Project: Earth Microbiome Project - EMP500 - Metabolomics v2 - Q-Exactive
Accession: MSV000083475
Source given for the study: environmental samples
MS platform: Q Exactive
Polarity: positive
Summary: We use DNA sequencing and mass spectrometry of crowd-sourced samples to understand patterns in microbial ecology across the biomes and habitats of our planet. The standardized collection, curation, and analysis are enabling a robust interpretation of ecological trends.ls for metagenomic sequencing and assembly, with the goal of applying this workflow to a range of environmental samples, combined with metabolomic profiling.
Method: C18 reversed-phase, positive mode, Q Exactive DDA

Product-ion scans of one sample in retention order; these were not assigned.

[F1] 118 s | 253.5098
strong (>30%): 58.066 59.069
weak (<5%): 60.072 86.096 87.100 167.028

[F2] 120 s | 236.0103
strong (>30%): 58.066
medium (5-30%): 227.005 236.010
weak (<5%): 84.081 86.097 136.076 167.058 192.139

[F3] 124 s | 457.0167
strong (>30%): 86.096
medium (5-30%): 58.066 457.017

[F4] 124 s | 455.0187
strong (>30%): 58.066 86.096
medium (5-30%): 455.018

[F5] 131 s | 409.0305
strong (>30%): 86.096 409.030
medium (5-30%): 58.066

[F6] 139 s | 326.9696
strong (>30%): 180.032 182.047 200.058 226.037
medium (5-30%): 58.066 154.016 158.011 164.000 166.016 172.027 175.985 178.016 198.042 199.995 202.001 212.022 227.045
weak (<5%): 184.998 198.006 223.074 283.095 326.972

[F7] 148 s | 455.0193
strong (>30%): 58.066 86.096
medium (5-30%): 455.019

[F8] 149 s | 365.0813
strong (>30%): 58.066 86.096 365.081

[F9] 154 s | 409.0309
strong (>30%): 86.096 409.030
medium (5-30%): 58.066

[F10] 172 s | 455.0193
strong (>30%): 58.066 86.097
medium (5-30%): 455.019

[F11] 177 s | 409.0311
strong (>30%): 86.096 409.031
medium (5-30%): 58.066

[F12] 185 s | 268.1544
strong (>30%): 79.054 91.054 93.070 107.085 128.070 131.085 133.101 250.144 268.152
medium (5-30%): 67.055 81.070 88.039 105.070 114.055 119.086 121.101 140.071 149.096 157.101 166.086 175.112 222.149

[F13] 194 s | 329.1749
strong (>30%): 329.174
medium (5-30%): 86.096 95.049 109.065 121.065 147.080 149.060 151.039 159.080 159.117 161.096 163.075 183.065 187.112 199.112 209.133 211.112 251.142 269.154 279.138 297.148 311.164

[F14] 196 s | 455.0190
strong (>30%): 58.066 86.096
medium (5-30%): 455.019
weak (<5%): 70.065

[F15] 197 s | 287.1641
strong (>30%): 287.168
medium (5-30%): 57.034 79.054 81.070 93.070 105.070 109.065 117.070 119.086 131.086 143.085 145.101 155.085 159.080 169.101 181.101 185.096 209.132 241.159 251.143 269.130 269.158

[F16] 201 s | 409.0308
strong (>30%): 86.096 409.030
medium (5-30%): 58.066

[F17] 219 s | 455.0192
strong (>30%): 86.096
medium (5-30%): 58.066 455.019

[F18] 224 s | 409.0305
strong (>30%): 86.097
medium (5-30%): 58.066 409.031

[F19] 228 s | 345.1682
strong (>30%): 345.167
medium (5-30%): 79.054 81.070 91.054 93.070 95.085 101.060 105.070 107.085 109.065 119.085 121.065 129.054 131.085 145.101 169.101 183.117 187.112 283.168 301.177 313.179 327.157

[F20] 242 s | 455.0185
strong (>30%): 86.096
medium (5-30%): 58.066 455.019

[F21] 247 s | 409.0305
strong (>30%): 86.096
medium (5-30%): 58.066 409.030

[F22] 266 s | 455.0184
strong (>30%): 58.066 86.096
medium (5-30%): 455.018
weak (<5%): 143.081

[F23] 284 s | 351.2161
strong (>30%): 81.070 137.060 151.112 351.214
medium (5-30%): 67.055 69.070 79.054 81.034 91.054 93.070 95.049 95.085 105.070 107.086 109.065 111.044 119.085 131.086 133.101 147.117 259.206 277.180

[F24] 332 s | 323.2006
strong (>30%): 209.132 305.184 323.198
medium (5-30%): 57.034 67.055 79.054 81.070 93.070 95.049 95.085 105.070 151.112 167.086 169.101 181.101 195.117 207.117 221.133 233.133 263.179 287.179 305.240

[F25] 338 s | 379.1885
strong (>30%): 379.187
medium (5-30%): 81.034 91.054 93.070 95.085 105.070 107.085 109.101 117.069 119.085 121.065 121.101 131.085 135.080 143.086 145.065 145.101 169.101 225.091 241.084 281.113 361.179

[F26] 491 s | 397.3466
strong (>30%): 109.101 159.117 379.336
medium (5-30%): 67.055 69.070 81.070 95.086 105.070 107.086 119.086 121.101 123.117 133.101 135.117 145.101 147.117 157.102 161.133 199.148 201.164 309.258 337.289

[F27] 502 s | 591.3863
strong (>30%): 591.385
medium (5-30%): 69.070 91.864 121.101 124.091 204.846 222.960 307.152 368.131 396.029
weak (<5%): 76.895 79.954 144.894

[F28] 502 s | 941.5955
strong (>30%): 473.322 533.345
medium (5-30%): 371.220 431.241 445.330 459.233
weak (<5%): 101.909 121.970 625.483 773.550 850.124

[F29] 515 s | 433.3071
strong (>30%): 433.309
medium (5-30%): 55.055 69.070 72.951 81.871 97.101 98.984 155.010 179.143 209.778 302.173 401.341

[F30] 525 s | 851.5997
strong (>30%): 429.261 445.328
medium (5-30%): 109.880 377.230 396.410 425.947 429.208 497.360
